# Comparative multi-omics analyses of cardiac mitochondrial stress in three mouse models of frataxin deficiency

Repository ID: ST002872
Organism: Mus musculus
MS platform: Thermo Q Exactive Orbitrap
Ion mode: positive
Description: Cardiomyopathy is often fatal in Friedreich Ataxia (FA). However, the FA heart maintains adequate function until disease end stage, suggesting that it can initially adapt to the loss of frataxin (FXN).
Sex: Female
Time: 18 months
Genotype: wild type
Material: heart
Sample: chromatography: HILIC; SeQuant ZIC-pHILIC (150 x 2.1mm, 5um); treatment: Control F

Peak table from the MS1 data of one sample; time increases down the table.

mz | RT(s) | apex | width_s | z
168.077 | 577 | 3.7e5 | 38 | -
102.066 | 577 | 1.2e5 | 45 | -
131.118 | 577 | 7.5e4 | 34 | -
199.072 | 577 | 6.1e4 | 10 | -
218.114 | 577 | 5.9e4 | 8 | -
290.160 | 577 | 5.7e4 | 10 | -
112.087 | 577 | 5.7e4 | 32 | -
174.088 | 577 | 5.2e4 | 14 | -
239.019 | 577 | 4.7e4 | 27 | -
100.039 | 577 | 4.5e4 | 39 | -
260.172 | 577 | 3.9e4 | 13 | -
170.081 | 577 | 3.5e4 | 22 | -
159.076 | 577 | 3.2e4 | 11 | -
148.097 | 578 | 1.5e5 | 34 | -
318.133 | 578 | 1.2e5 | 10 | -
247.140 | 578 | 1.1e5 | 11 | -
154.086 | 578 | 6.0e4 | 27 | -
171.077 | 578 | 4.7e4 | 28 | -
149.027 | 578 | 4.2e4 | 10 | -
247.129 | 578 | 4.1e4 | 15 | -
210.017 | 578 | 3.9e4 | 10 | -
165.102 | 578 | 3.3e4 | 33 | -
254.081 | 580 | 3.0e5 | 11 | -
219.041 | 580 | 2.8e5 | 11 | -
808.147 | 580 | 2.5e5 | 11 | -
138.022 | 580 | 1.2e5 | 11 | -
241.023 | 580 | 1.2e5 | 11 | -
188.035 | 580 | 8.9e4 | 11 | -
276.063 | 580 | 6.6e4 | 9 | -
162.076 | 580 | 6.3e4 | 15 | -
237.054 | 580 | 5.6e4 | 11 | -
318.080 | 580 | 4.6e4 | 15 | -
145.134 | 580 | 4.5e4 | 30 | -
907.238 | 580 | 4.3e4 | 10 | -
317.009 | 580 | 3.9e4 | 9 | -
191.164 | 580 | 3.6e4 | 24 | -
824.112 | 581 | 9.5e4 | 10 | -
830.128 | 581 | 6.4e4 | 9 | -
198.089 | 581 | 6.2e4 | 11 | -
193.065 | 581 | 5.2e4 | 8 | -
262.117 | 581 | 4.9e4 | 6 | -
239.139 | 581 | 4.6e4 | 32 | -
232.079 | 581 | 4.4e4 | 6 | -
263.074 | 581 | 4.1e4 | 10 | -
273.108 | 581 | 3.9e4 | 6 | -
236.070 | 581 | 3.8e4 | 11 | -
369.225 | 582 | 1.0e5 | 11 | -
348.070 | 582 | 6.5e4 | 39 | -
320.065 | 582 | 6.2e4 | 9 | -
279.039 | 582 | 6.1e4 | 8 | -
169.097 | 582 | 5.8e4 | 32 | -
134.071 | 582 | 5.4e4 | 27 | -
146.060 | 582 | 4.0e4 | 29 | -
87.350 | 582 | 3.9e4 | 9 | -
178.086 | 582 | 3.9e4 | 10 | -
147.092 | 582 | 3.7e4 | 15 | -
809.150 | 583 | 6.7e4 | 11 | -
215.158 | 583 | 6.0e4 | 38 | -
164.092 | 583 | 5.7e4 | 32 | -
218.139 | 583 | 4.4e4 | 30 | -
76.076 | 583 | 4.1e4 | 30 | -
181.097 | 583 | 3.9e4 | 28 | -
308.280 | 583 | 3.4e4 | 32 | -
372.084 | 585 | 1.3e5 | 7 | -
72.081 | 585 | 9.2e4 | 33 | -
263.061 | 585 | 7.8e4 | 10 | -
198.113 | 585 | 5.2e4 | 29 | -
173.129 | 585 | 3.9e4 | 25 | -
176.041 | 586 | 2.5e5 | 6 | -
296.066 | 586 | 1.4e5 | 7 | -
356.078 | 586 | 1.3e5 | 9 | -
186.034 | 586 | 8.6e4 | 24 | -
227.061 | 586 | 8.5e4 | 28 | -
293.053 | 586 | 8.4e4 | 5 | -
287.091 | 586 | 7.1e4 | 9 | -
164.082 | 586 | 4.5e4 | 11 | -
542.232 | 587 | 3.3e5 | 5 | -
515.214 | 587 | 2.3e5 | 7 | -
411.162 | 587 | 2.0e5 | 6 | -
307.110 | 587 | 1.1e5 | 6 | -
340.101 | 587 | 1.0e5 | 6 | -
115.095 | 587 | 9.1e4 | 39 | -
917.234 | 587 | 7.9e4 | 6 | -
294.228 | 587 | 7.8e4 | 28 | -
241.130 | 588 | 4.1e5 | 13 | -
114.055 | 588 | 1.3e5 | 55 | -
150.055 | 588 | 1.2e5 | 52 | -
136.022 | 588 | 7.9e4 | 38 | -
354.285 | 588 | 6.2e4 | 51 | -
810.408 | 588 | 5.9e4 | 10 | -
108.081 | 588 | 5.6e4 | 34 | -
184.073 | 590 | 2.5e5 | 13 | -
432.162 | 590 | 2.1e5 | 16 | -
416.185 | 590 | 1.3e5 | 24 | -
285.116 | 590 | 8.9e4 | 9 | -
678.337 | 591 | 3.2e5 | 24 | -
863.949 | 591 | 2.1e5 | 7 | 2
563.232 | 591 | 1.9e5 | 8 | -
782.387 | 591 | 1.4e5 | 5 | -
259.107 | 591 | 1.3e5 | 13 | -
137.051 | 591 | 1.0e5 | 7 | -
214.067 | 592 | 1.8e5 | 6 | -
122.096 | 592 | 1.4e5 | 26 | -
286.132 | 592 | 1.4e5 | 9 | -
87.055 | 592 | 1.2e5 | 14 | -
237.083 | 592 | 1.1e5 | 20 | -
155.062 | 593 | 2.5e5 | 13 | -
721.890 | 593 | 1.3e5 | 13 | -
806.397 | 593 | 7.5e4 | 7 | -
918.995 | 594 | 3.2e5 | 5 | -
578.417 | 594 | 1.8e5 | 20 | -
981.511 | 594 | 8.1e4 | 10 | -
132.044 | 596 | 3.9e5 | 17 | -
255.094 | 596 | 2.8e5 | 23 | -
138.066 | 596 | 2.2e5 | 85 | -
128.143 | 596 | 1.6e5 | 44 | -
984.530 | 597 | 3.8e5 | 16 | -
722.390 | 597 | 7.0e4 | 18 | -
170.033 | 598 | 2.2e5 | 30 | -
361.114 | 598 | 1.8e5 | 6 | -
853.961 | 598 | 1.7e5 | 11 | -
186.185 | 598 | 7.5e4 | 25 | -
276.077 | 599 | 1.5e5 | 16 | -
87.079 | 600 | 4.6e5 | 20 | -
788.427 | 600 | 4.3e5 | 17 | -
230.045 | 600 | 3.2e5 | 18 | -
263.165 | 600 | 2.9e5 | 20 | -
245.136 | 600 | 2.7e5 | 13 | -
230.079 | 600 | 1.6e5 | 10 | -
216.585 | 600 | 1.5e5 | 11 | -
132.446 | 602 | 3.1e5 | 17 | -
263.123 | 602 | 2.2e5 | 13 | -
147.077 | 603 | 3.6e5 | 16 | -
787.925 | 603 | 2.2e5 | 16 | -
128.071 | 603 | 1.9e5 | 23 | -
124.076 | 603 | 1.2e5 | 22 | -
984.029 | 604 | 3.6e5 | 7 | -
230.091 | 604 | 1.5e5 | 8 | -
132.117 | 605 | 4.6e5 | 22 | -
102.066 | 605 | 2.8e5 | 31 | -
547.268 | 605 | 2.5e5 | 14 | -
363.161 | 605 | 1.7e5 | 12 | -
759.222 | 605 | 1.4e5 | 30 | -
624.307 | 605 | 5.3e4 | 7 | -
168.077 | 606 | 1.6e5 | 12 | -
178.071 | 606 | 1.5e5 | 6 | -
139.123 | 606 | 1.5e5 | 20 | -
169.080 | 606 | 1.3e5 | 18 | -
114.071 | 608 | 4.5e5 | 11 | -
184.090 | 608 | 2.4e5 | 10 | -
376.176 | 608 | 2.1e5 | 13 | -
798.415 | 608 | 1.6e5 | 16 | 2
272.018 | 608 | 1.1e5 | 21 | -
201.117 | 608 | 1.1e5 | 10 | -
679.339 | 608 | 9.8e4 | 22 | -
74.060 | 609 | 4.1e5 | 41 | -
112.051 | 609 | 4.1e5 | 49 | -
809.406 | 609 | 3.2e5 | 24 | -
623.304 | 609 | 1.8e5 | 10 | -
139.018 | 609 | 1.7e5 | 19 | -
231.093 | 609 | 1.6e5 | 13 | -
86.071 | 609 | 1.4e5 | 8 | -
158.081 | 609 | 1.4e5 | 14 | -
228.232 | 609 | 1.4e5 | 74 | -
492.235 | 609 | 1.1e5 | 10 | -
185.165 | 609 | 1.1e5 | 8 | -
776.355 | 609 | 9.8e4 | 5 | -
199.039 | 609 | 9.8e4 | 6 | -
249.156 | 610 | 3.9e5 | 31 | -
190.130 | 610 | 3.7e5 | 14 | -
128.046 | 610 | 2.6e5 | 38 | -
645.286 | 610 | 1.2e5 | 5 | -
149.071 | 610 | 1.2e5 | 15 | -
91.052 | 610 | 1.0e5 | 22 | -
514.218 | 610 | 6.9e4 | 7 | -
343.165 | 611 | 4.6e5 | 18 | -
383.147 | 611 | 3.7e5 | 7 | -
127.032 | 611 | 2.5e5 | 18 | -
90.052 | 611 | 1.7e5 | 7 | -
155.062 | 611 | 1.2e5 | 10 | -
85.028 | 611 | 1.0e5 | 7 | -
176.041 | 611 | 9.8e4 | 5 | -
122.085 | 611 | 9.6e4 | 11 | -
89.071 | 611 | 9.4e4 | 12 | -
215.158 | 611 | 8.1e4 | 11 | -
590.254 | 611 | 7.9e4 | 7 | -
686.201 | 611 | 4.2e4 | 10 | -
215.223 | 612 | 3.6e5 | 21 | -
105.042 | 612 | 2.1e5 | 18 | -
227.223 | 612 | 2.1e5 | 18 | -
182.032 | 612 | 2.0e5 | 18 | -
203.223 | 612 | 1.3e5 | 11 | -
531.179 | 612 | 1.1e5 | 5 | -
177.124 | 612 | 1.0e5 | 11 | -
127.086 | 612 | 9.9e4 | 68 | -
300.098 | 612 | 8.2e4 | 6 | -
258.076 | 612 | 7.6e4 | 5 | -
143.082 | 612 | 7.6e4 | 11 | -
457.168 | 612 | 6.3e4 | 7 | -
111.092 | 612 | 4.2e4 | 13 | -
